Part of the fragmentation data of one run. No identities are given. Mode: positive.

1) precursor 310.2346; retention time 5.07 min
m/z: 76.903; Int: 0.05 / m/z: 80.948; Int: 0.11 / m/z: 94.126; Int: 0.06 / m/z: 223.172; Int: 0.07 / m/z: 310.235; Int: 1.00

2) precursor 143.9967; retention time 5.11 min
m/z: 56.965; Int: 0.10 / m/z: 59.981; Int: 0.01 / m/z: 60.958; Int: 0.15 / m/z: 61.008; Int: 0.02 / m/z: 62.929; Int: 0.09 / m/z: 70.013; Int: 0.11 / m/z: 78.997; Int: 0.02 / m/z: 79.018; Int: 1.00 / m/z: 81.014; Int: 0.02 / m/z: 84.960; Int: 0.35 / m/z: 88.023; Int: 0.56 / m/z: 97.008; Int: 0.08 / m/z: 97.029; Int: 0.02 / m/z: 98.096; Int: 0.01 / m/z: 102.092; Int: 0.02 / m/z: 102.910; Int: 0.01 / m/z: 102.970; Int: 0.08 / m/z: 103.956; Int: 0.02 / m/z: 120.023; Int: 0.18 / m/z: 120.965; Int: 0.02 / m/z: 120.981; Int: 0.01 / m/z: 121.966; Int: 0.47 / m/z: 122.019; Int: 0.62

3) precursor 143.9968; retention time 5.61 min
m/z: 56.965; Int: 0.10 / m/z: 60.958; Int: 0.10 / m/z: 62.930; Int: 0.09 / m/z: 70.013; Int: 0.15 / m/z: 79.018; Int: 1.00 / m/z: 80.016; Int: 0.01 / m/z: 81.015; Int: 0.02 / m/z: 84.960; Int: 0.25 / m/z: 88.023; Int: 0.59 / m/z: 97.008; Int: 0.05 / m/z: 102.970; Int: 0.06 / m/z: 103.955; Int: 0.07 / m/z: 119.994; Int: 0.01 / m/z: 120.023; Int: 0.06 / m/z: 121.966; Int: 0.46 / m/z: 122.019; Int: 0.39

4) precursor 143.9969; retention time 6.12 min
m/z: 56.965; Int: 0.13 / m/z: 60.958; Int: 0.07 / m/z: 62.929; Int: 0.07 / m/z: 70.013; Int: 0.14 / m/z: 79.018; Int: 1.00 / m/z: 81.014; Int: 0.01 / m/z: 84.960; Int: 0.13 / m/z: 88.023; Int: 0.65 / m/z: 91.028; Int: 0.01 / m/z: 97.008; Int: 0.02 / m/z: 97.029; Int: 0.02 / m/z: 100.041; Int: 0.01 / m/z: 102.970; Int: 0.03 / m/z: 103.956; Int: 0.04 / m/z: 120.023; Int: 0.02 / m/z: 120.965; Int: 0.01 / m/z: 121.966; Int: 0.44 / m/z: 122.019; Int: 0.16

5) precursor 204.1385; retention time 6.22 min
m/z: 50.898; Int: 0.04 / m/z: 113.964; Int: 0.73 / m/z: 131.974; Int: 0.34 / m/z: 139.983; Int: 0.04 / m/z: 144.863; Int: 0.04 / m/z: 189.115; Int: 0.06 / m/z: 204.139; Int: 1.00

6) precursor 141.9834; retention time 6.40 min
m/z: 56.965; Int: 0.10 / m/z: 58.961; Int: 0.04 / m/z: 59.931; Int: 0.06 / m/z: 60.958; Int: 0.12 / m/z: 70.013; Int: 0.15 / m/z: 72.938; Int: 0.02 / m/z: 75.100; Int: 0.03 / m/z: 79.018; Int: 1.00 / m/z: 88.023; Int: 0.64 / m/z: 97.028; Int: 0.02 / m/z: 100.024; Int: 0.01 / m/z: 100.957; Int: 0.01 / m/z: 102.091; Int: 0.01 / m/z: 113.964; Int: 0.02 / m/z: 118.967; Int: 0.31 / m/z: 120.023; Int: 0.02 / m/z: 141.983; Int: 0.01

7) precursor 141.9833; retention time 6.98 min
m/z: 56.965; Int: 0.13 / m/z: 58.961; Int: 0.03 / m/z: 59.931; Int: 0.09 / m/z: 60.045; Int: 0.02 / m/z: 60.958; Int: 0.10 / m/z: 69.987; Int: 0.01 / m/z: 70.013; Int: 0.14 / m/z: 71.044; Int: 0.01 / m/z: 72.937; Int: 0.03 / m/z: 74.097; Int: 0.03 / m/z: 75.100; Int: 0.06 / m/z: 79.018; Int: 1.00 / m/z: 88.023; Int: 0.53 / m/z: 97.028; Int: 0.02 / m/z: 100.957; Int: 0.02 / m/z: 113.964; Int: 0.01 / m/z: 118.891; Int: 0.01 / m/z: 118.967; Int: 0.55

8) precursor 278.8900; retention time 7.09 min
m/z: 64.978; Int: 0.18 / m/z: 67.006; Int: 0.04 / m/z: 80.948; Int: 1.00 / m/z: 90.977; Int: 0.24 / m/z: 120.887; Int: 0.04 / m/z: 154.109; Int: 0.04 / m/z: 235.294; Int: 0.04

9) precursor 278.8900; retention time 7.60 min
m/z: 56.038; Int: 0.04 / m/z: 64.978; Int: 0.21 / m/z: 80.948; Int: 1.00 / m/z: 90.977; Int: 0.26 / m/z: 151.856; Int: 0.06 / m/z: 243.211; Int: 0.07

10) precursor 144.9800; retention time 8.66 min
m/z: 62.929; Int: 0.18 / m/z: 103.956; Int: 0.10 / m/z: 121.966; Int: 1.00 / m/z: 122.970; Int: 0.01 / m/z: 144.982; Int: 0.05

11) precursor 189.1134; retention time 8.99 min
m/z: 56.892; Int: 0.05 / m/z: 59.028; Int: 0.05 / m/z: 59.934; Int: 0.05 / m/z: 80.948; Int: 0.11 / m/z: 87.977; Int: 0.06 / m/z: 104.008; Int: 0.08 / m/z: 107.966; Int: 0.10 / m/z: 144.160; Int: 0.05 / m/z: 148.086; Int: 0.07 / m/z: 149.023; Int: 0.35 / m/z: 150.959; Int: 0.05 / m/z: 187.036; Int: 0.06 / m/z: 189.114; Int: 1.00

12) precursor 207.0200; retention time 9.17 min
m/z: 80.948; Int: 0.04 / m/z: 115.964; Int: 1.00 / m/z: 116.972; Int: 0.05 / m/z: 133.975; Int: 0.32 / m/z: 138.980; Int: 0.02 / m/z: 148.087; Int: 0.01 / m/z: 156.990; Int: 0.05 / m/z: 165.114; Int: 0.01 / m/z: 165.991; Int: 0.06 / m/z: 184.002; Int: 0.10

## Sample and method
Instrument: Q Exactive
Run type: blank
Data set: Fecal characterization test dataset
